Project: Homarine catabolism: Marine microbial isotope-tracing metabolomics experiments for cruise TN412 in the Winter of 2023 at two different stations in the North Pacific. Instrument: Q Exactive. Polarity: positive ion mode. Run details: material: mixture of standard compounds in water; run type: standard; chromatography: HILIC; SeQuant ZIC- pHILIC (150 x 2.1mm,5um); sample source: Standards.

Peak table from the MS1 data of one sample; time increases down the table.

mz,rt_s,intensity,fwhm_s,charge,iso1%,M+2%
259.148,670,2.8e4,10,-,-,-
239.964,670,2.7e4,27,-,-,-
128.082,671,3.3e4,15,-,-,-
226.022,672,5.2e4,29,-,-,-
122.970,672,2.7e4,21,-,-,-
154.948,674,6.0e4,27,-,-,-
141.005,674,3.6e4,5,-,-,-
132.966,674,3.5e4,22,-,-,-
97.089,674,3.1e4,24,-,-,-
82.538,675,2.5e5,88,-,-,-
113.109,675,1.1e5,4,-,-,-
145.061,675,5.4e4,6,-,-,-
193.134,675,3.4e4,28,-,-,-
84.045,676,1.4e5,11,-,-,-
91.030,676,5.3e4,66,-,-,-
303.959,676,4.6e4,24,-,-,-
274.090,676,3.7e4,16,-,-,-
215.089,676,3.6e4,16,-,-,-
88.051,676,3.5e4,21,-,-,-
116.017,676,3.0e4,17,-,-,-
95.044,677,1.5e5,12,-,-,-
94.546,677,1.1e5,4,-,-,-
111.040,677,8.8e4,14,-,-,-
60.058,677,5.5e4,9,-,-,-
162.984,677,3.9e4,38,-,-,-
112.062,677,3.2e4,24,-,-,-
165.071,678,1.7e5,47,-,-,-
221.024,678,6.4e4,28,-,-,-
178.123,678,6.0e4,74,-,-,-
163.033,678,4.9e4,31,-,-,-
184.029,678,3.9e4,19,-,-,-
304.248,678,3.9e4,13,-,-,-
122.547,678,2.7e4,17,-,-,-
173.993,679,4.3e4,30,-,-,-
226.180,679,3.6e4,8,-,-,-
315.104,679,3.5e4,10,-,-,-
171.138,679,2.7e4,12,-,-,-
195.975,680,8.5e4,19,-,-,-
198.008,680,4.1e4,15,-,-,-
152.047,680,3.8e4,54,-,-,-
270.012,680,3.4e4,13,-,-,-
138.027,680,3.3e4,9,-,-,-
267.977,680,3.2e4,26,-,-,-
181.123,680,2.7e4,14,-,-,-
84.064,681,4.3e4,19,-,-,-
114.559,681,4.2e4,6,-,-,-
156.983,681,4.2e4,36,-,-,-
60.058,681,3.3e4,4,-,-,-
115.123,681,3.1e4,27,-,-,-
94.546,682,1.3e5,11,-,-,-
253.965,682,4.9e4,16,-,-,-
271.008,682,3.8e4,16,-,-,-
141.005,682,3.4e4,9,-,-,-
245.969,682,2.8e4,19,-,-,-
60.064,683,1.6e5,83,-,-,-
115.076,683,2.7e4,11,-,-,-
262.129,684,1.9e5,4,-,-,-
95.061,684,1.9e5,23,-,-,-
97.077,684,1.8e5,4,-,-,-
140.082,684,1.5e5,5,-,-,-
137.082,684,1.4e5,5,-,-,-
160.097,684,1.4e5,4,-,-,-
122.072,684,1.4e5,4,-,-,-
101.071,684,1.2e5,4,-,-,-
126.066,684,1.0e5,6,-,-,-
123.067,684,9.4e4,4,-,-,-
151.098,684,8.0e4,6,-,-,-
166.098,684,6.5e4,7,-,-,-
149.081,684,5.0e4,13,-,-,-
165.114,684,5.0e4,13,-,-,-
124.051,684,4.9e4,10,-,-,-
127.087,684,4.9e4,6,-,-,-
129.066,684,4.5e4,8,-,-,-
160.013,684,3.9e4,27,-,-,-
96.056,684,3.7e4,18,-,-,-
199.181,684,3.5e4,12,-,-,-
144.102,684,3.4e4,5,-,-,-
206.103,684,3.2e4,11,-,-,-
115.087,684,3.1e4,9,-,-,-
221.987,684,3.0e4,6,-,-,-
141.114,684,2.9e4,18,-,-,-
86.097,684,1.7e5,47,-,-,-
93.045,684,1.3e5,20,-,-,-
239.985,684,7.5e4,27,-,-,-
99.045,684,6.7e4,18,-,-,-
212.074,684,6.5e4,6,-,-,-
212.939,684,4.3e4,21,-,-,-
324.077,684,4.0e4,34,-,-,-
222.953,684,3.7e4,31,-,-,-
111.117,684,3.6e4,17,-,-,-
71.014,684,3.2e4,11,-,-,-
82.053,684,3.0e4,9,-,-,-
178.059,684,2.8e4,11,-,-,-
437.996,684,2.7e4,11,-,-,-
146.980,685,1.1e5,160,-,-,-
113.060,685,8.8e4,18,-,-,-
106.087,685,8.4e4,63,-,-,-
180.073,685,6.9e4,10,-,-,-
219.073,685,5.3e4,18,-,-,-
353.936,685,3.2e4,13,-,-,-
142.061,685,3.1e4,24,-,-,-
142.002,686,5.1e4,10,-,-,-
194.089,686,4.7e4,7,-,-,-
71.050,686,4.4e4,16,-,-,-
190.957,686,4.2e4,54,-,-,-
91.543,686,3.4e4,7,-,-,-
225.985,686,2.7e4,7,-,-,-
157.074,687,7.5e4,17,-,-,-
216.095,687,4.3e4,59,-,-,-
83.039,687,3.1e4,11,-,-,-
302.925,687,2.8e4,20,-,-,-
113.110,688,1.1e5,15,-,-,-
60.058,688,6.9e4,22,-,-,-
259.008,688,3.6e4,15,-,-,-
112.175,689,4.3e4,4,-,-,-
194.078,690,1.0e5,10,-,-,-
134.081,690,7.8e4,4,-,-,-
354.099,690,2.9e4,12,-,-,-
340.036,691,7.7e4,10,-,-,-
141.005,691,4.5e4,18,-,-,-
114.055,692,2.1e5,9,-,-,-
68.050,692,1.6e5,12,-,-,-
91.059,692,7.1e4,14,-,-,-
205.071,692,4.6e4,12,-,-,-
240.998,692,4.5e4,27,-,-,-
284.988,692,4.4e4,20,-,-,-
195.123,692,3.3e4,10,-,-,-
94.546,693,1.2e5,17,-,-,-
95.050,693,9.2e4,21,-,-,-
227.053,693,6.7e4,6,-,-,-
67.055,693,4.9e4,85,-,-,-
236.088,694,9.8e4,10,-,-,-
73.532,694,7.8e4,18,-,-,-
132.472,694,6.0e4,11,-,-,-
382.046,694,5.6e4,13,-,-,-
131.965,694,5.4e4,5,-,-,-
283.078,695,2.1e5,11,-,-,-
242.063,695,1.9e5,9,-,-,-
91.055,695,1.2e5,6,-,-,-
312.117,695,1.1e5,12,-,-,-
87.064,695,9.5e4,10,-,-,-
131.684,695,6.5e4,12,-,-,-
215.088,695,5.9e4,9,-,-,-
179.997,695,5.2e4,77,-,-,-
111.067,695,4.4e4,27,-,-,-
115.095,695,4.1e4,67,-,-,-
330.115,695,4.0e4,11,-,-,-
314.002,695,3.9e4,34,-,-,-
236.113,695,3.2e4,10,-,-,-
280.092,696,2.5e5,8,-,-,-
305.059,696,7.0e4,12,-,-,-
94.066,696,6.1e4,24,-,-,-
86.097,697,1.9e5,30,-,-,-
440.111,697,1.6e5,8,-,-,-
312.104,697,1.5e5,10,-,-,-
114.055,697,1.2e5,4,-,-,-
336.088,697,7.2e4,9,-,-,-
125.000,697,5.3e4,7,-,-,-
227.154,697,4.9e4,13,-,-,-
213.094,697,4.5e4,10,-,-,-
215.102,697,4.2e4,11,-,-,-
336.326,697,3.0e4,13,-,-,-
184.073,698,1.2e5,9,-,-,-
95.050,698,1.2e5,5,-,-,-
124.004,698,6.7e4,19,-,-,-
132.157,698,6.2e4,10,-,-,-
98.985,698,5.3e4,15,-,-,-
382.058,698,5.2e4,8,-,-,-
131.997,698,4.6e4,9,-,-,-
198.185,698,4.4e4,18,-,-,-
83.018,698,4.2e4,25,-,-,-
354.051,698,4.1e4,14,-,-,-
112.050,698,3.1e4,13,-,-,-
321.106,699,1.8e5,11,-,-,-
113.109,699,1.2e5,9,-,-,-
77.039,699,5.4e4,30,-,-,-
115.051,699,4.9e4,12,-,-,-
292.140,699,4.5e4,10,-,-,-
212.938,699,4.3e4,21,-,-,-
126.041,699,9.6e4,56,-,-,-
91.055,700,1.3e5,229,-,-,-
102.034,700,1.2e5,55,-,-,-
320.072,700,7.1e4,12,-,-,-
102.128,700,2.9e4,16,-,-,-
94.546,701,1.4e5,36,-,-,-
95.025,701,7.6e4,44,-,-,-
148.097,701,2.8e4,9,-,-,-
113.110,702,1.1e5,12,-,-,-
267.976,702,2.9e4,24,-,-,-
69.045,702,2.8e4,7,-,-,-
219.989,703,5.1e4,12,-,-,-
125.107,703,4.6e4,6,-,-,-
275.091,703,4.5e4,32,-,-,-
95.050,704,9.5e4,8,-,-,-
130.159,704,4.1e4,67,-,-,-
304.248,704,3.6e4,83,-,-,-
303.959,704,3.6e4,9,-,-,-
164.982,704,2.9e4,8,-,-,-
161.096,705,4.7e4,41,-,-,-
138.028,705,4.3e4,8,-,-,-
233.981,706,3.8e4,6,-,-,-
237.987,707,1.8e5,96,-,-,-
84.064,707,4.9e4,8,-,-,-
188.092,707,3.4e4,13,-,-,-
102.022,708,1.5e5,32,-,-,-
363.089,709,9.0e4,41,-,-,-
171.065,709,6.0e4,9,-,-,-
206.103,709,5.8e4,11,-,-,-
220.920,709,4.0e4,33,-,-,-
80.980,709,2.8e4,65,-,-,-
114.559,710,3.3e4,10,-,-,-
171.138,710,3.0e4,33,-,-,-
111.805,710,2.8e4,37,-,-,-
133.061,711,2.2e5,4,-,-,-
95.050,712,9.7e4,6,-,-,-
163.075,712,3.6e4,11,-,-,-
259.008,712,3.1e4,38,-,-,-
101.071,713,2.5e5,10,-,-,-
123.067,713,2.1e5,5,-,-,-
136.087,713,2.0e5,8,-,-,-
126.066,713,1.8e5,4,-,-,-
162.076,713,1.5e5,4,-,-,-
139.050,713,1.4e5,5,-,-,-
146.118,713,1.3e5,5,-,-,-
186.944,713,1.3e5,4,-,-,-
114.067,713,1.2e5,4,-,-,-
171.076,713,1.0e5,11,-,-,-
117.066,713,9.9e4,11,-,-,-
252.109,713,9.5e4,6,-,-,-
100.051,713,9.3e4,7,-,-,-
85.077,713,9.2e4,5,-,-,-
165.114,713,8.3e4,4,-,-,-
166.098,713,8.2e4,6,-,-,-
146.093,713,7.5e4,6,-,-,-
176.093,713,6.5e4,5,-,-,-
62.982,713,6.4e4,10,-,-,-
111.067,713,6.4e4,7,-,-,-
142.061,713,6.3e4,8,-,-,-
87.092,713,5.9e4,18,-,-,-
157.097,713,5.8e4,6,-,-,-
96.056,713,5.2e4,3,-,-,-
189.124,713,4.7e4,11,-,-,-
130.086,713,4.4e4,47,-,-,-
103.087,713,4.1e4,41,-,-,-
96.045,713,3.9e4,16,-,-,-
279.159,713,3.8e4,66,-,-,-
244.935,713,3.7e4,18,-,-,-
236.113,713,3.3e4,25,-,-,-
100.040,713,3.2e4,20,-,-,-
114.055,713,2.8e4,5,-,-,-
113.110,714,1.0e5,5,-,-,-
141.005,714,6.1e4,12,-,-,-
354.099,714,3.0e4,21,-,-,-
210.073,715,7.8e4,14,-,-,-
279.083,715,7.4e4,15,-,-,-
148.074,715,7.2e4,12,-,-,-
353.936,715,2.8e4,17,-,-,-
320.109,716,4.4e4,12,-,-,-
195.023,716,4.4e4,13,-,-,-
155.043,716,3.3e4,12,-,-,-
192.954,716,3.0e4,14,-,-,-
196.961,716,2.9e4,14,-,-,-
72.045,716,2.8e4,25,-,-,-
116.035,717,3.6e4,16,-,-,-
278.049,718,3.7e4,14,-,-,-
336.326,718,3.4e4,36,-,-,-
132.054,718,3.4e4,14,-,-,-
169.059,718,2.8e4,11,-,-,-
87.056,719,9.3e4,18,-,-,-
196.057,719,8.5e4,15,-,-,-
60.058,719,4.7e4,5,-,-,-
396.187,719,3.4e4,12,-,-,-
155.107,719,3.2e4,18,-,-,-
114.559,719,2.8e4,9,-,-,-
144.052,719,2.7e4,7,-,-,-
95.050,720,1.0e5,5,-,-,-
163.076,720,3.6e4,6,-,-,-
87.045,720,3.3e4,26,-,-,-
414.981,720,3.0e4,31,-,-,-
126.092,720,2.7e4,21,-,-,-
93.041,721,3.8e4,32,-,-,-
163.033,721,3.7e4,16,-,-,-
313.176,722,3.2e4,25,-,-,-
410.166,723,6.1e4,9,-,-,-
131.118,723,2.8e4,29,-,-,-
204.087,724,1.1e5,11,-,-,-
201.028,724,7.0e4,16,-,-,-
141.005,724,4.6e4,22,-,-,-
95.050,724,1.1e5,7,-,-,-
140.004,725,2.3e5,55,-,-,-
97.005,725,6.4e4,14,-,-,-
134.064,725,4.6e4,13,-,-,-
169.050,725,4.0e4,13,-,-,-
187.060,725,2.9e4,13,-,-,-
197.995,725,2.8e4,16,-,-,-
167.068,726,4.7e4,35,-,-,-
173.043,726,4.1e4,22,-,-,-
185.026,726,2.7e4,10,-,-,-
122.072,727,1.5e5,21,-,-,-
215.089,727,4.4e4,8,-,-,-
101.028,727,2.9e4,6,-,-,-
347.074,728,9.0e4,16,-,-,-
112.051,728,4.3e4,7,-,-,-
367.060,728,3.8e4,12,-,-,-
163.098,728,3.2e4,8,-,-,-
112.175,728,3.2e4,12,-,-,-
104.908,729,2.9e4,14,-,-,-
408.074,730,5.3e4,13,-,-,-
224.014,730,3.8e4,15,-,-,-
102.128,730,3.4e4,46,-,-,-
230.103,731,2.5e5,11,-,-,-
365.093,731,1.5e5,11,-,-,-
180.087,731,5.1e4,13,-,-,-
265.177,731,3.9e4,31,-,-,-
245.051,731,3.9e4,8,-,-,-
270.148,731,3.8e4,26,-,-,-
367.048,731,3.7e4,18,-,-,-
97.029,732,9.3e4,13,-,-,-
325.113,732,8.4e4,12,-,-,-
127.039,732,8.2e4,11,-,-,-
145.050,732,8.1e4,11,-,-,-
85.029,732,7.3e4,12,-,-,-
387.075,732,4.1e4,12,-,-,-
343.124,732,3.8e4,14,-,-,-
229.118,732,2.7e4,7,-,-,-
193.134,732,2.7e4,43,-,-,-
163.060,733,3.3e4,11,-,-,-
83.039,733,2.9e4,39,-,-,-
366.096,734,4.6e4,11,-,-,-
289.092,734,3.3e4,10,-,-,-
95.050,735,9.8e4,7,-,-,-
118.035,735,9.6e4,39,-,-,-
164.136,735,2.7e4,33,-,-,-
112.062,737,7.1e4,18,-,-,-
101.028,737,3.2e4,8,-,-,-
149.117,737,3.0e4,14,-,-,-
396.970,737,3.0e4,5,-,-,-
259.148,737,2.7e4,29,-,-,-
127.112,737,2.7e4,41,-,-,-
60.058,738,4.4e4,8,-,-,-
236.073,738,3.4e4,67,-,-,-
94.546,739,1.3e5,22,-,-,-
95.050,739,1.0e5,8,-,-,-
113.110,739,9.2e4,10,-,-,-
230.006,739,5.7e4,11,-,-,-
120.056,739,3.1e4,9,-,-,-
128.082,739,2.7e4,16,-,-,-
190.026,740,1.3e5,9,-,-,-
212.074,740,9.9e4,59,-,-,-
97.040,740,5.0e4,24,-,-,-
289.030,740,4.4e4,9,-,-,-
126.022,740,4.3e4,7,-,-,-
247.018,740,4.0e4,10,-,-,-
272.066,740,3.8e4,9,-,-,-
169.041,740,3.3e4,9,-,-,-
231.040,740,2.4e5,9,1,19,16
107.054,740,3.2e4,13,-,-,-
245.096,740,3.1e4,9,-,-,-
184.057,741,3.0e4,5,-,-,-
368.098,742,5.4e4,24,-,-,-
96.056,742,2.7e4,29,-,-,-
93.070,743,9.2e4,157,-,-,-
88.040,743,6.0e4,12,-,-,-
60.058,743,5.5e4,10,-,-,-
102.034,744,1.3e5,14,-,-,-
180.062,744,9.9e4,11,-,-,-
113.110,744,9.8e4,6,-,-,-
101.028,744,2.7e4,15,-,-,-
76.040,746,2.4e5,10,-,-,-
116.002,746,1.2e5,60,-,-,-
95.050,746,1.0e5,5,-,-,-
97.089,746,3.4e4,45,-,-,-
118.035,747,9.9e4,21,-,-,-
96.081,747,5.9e4,23,-,-,-
111.044,747,4.7e4,11,-,-,-
414.981,747,4.3e4,51,-,-,-
330.061,747,4.0e4,12,-,-,-
111.117,747,3.0e4,68,-,-,-
157.050,747,2.9e4,7,-,-,-
60.065,748,1.8e5,212,-,-,-
207.073,748,2.7e4,8,-,-,-
138.027,749,4.9e4,10,-,-,-
238.053,749,3.9e4,10,-,-,-
319.115,749,3.0e4,23,-,-,-
183.161,750,3.0e4,61,-,-,-
113.110,751,9.4e4,10,-,-,-
399.064,751,4.9e4,21,-,-,-
101.108,751,4.3e4,51,-,-,-
87.045,751,3.1e4,26,-,-,-
60.058,752,6.1e4,11,-,-,-
377.056,753,3.3e4,16,-,-,-
96.045,753,3.2e4,44,-,-,-
159.016,754,6.4e4,50,-,-,-
271.008,754,5.0e4,58,-,-,-
336.326,754,3.3e4,50,-,-,-
242.020,754,3.1e4,39,-,-,-
176.026,755,2.9e4,15,-,-,-
269.011,755,1.2e5,101,-,-,-
211.057,755,8.4e4,9,-,-,-
252.083,755,5.6e4,7,-,-,-
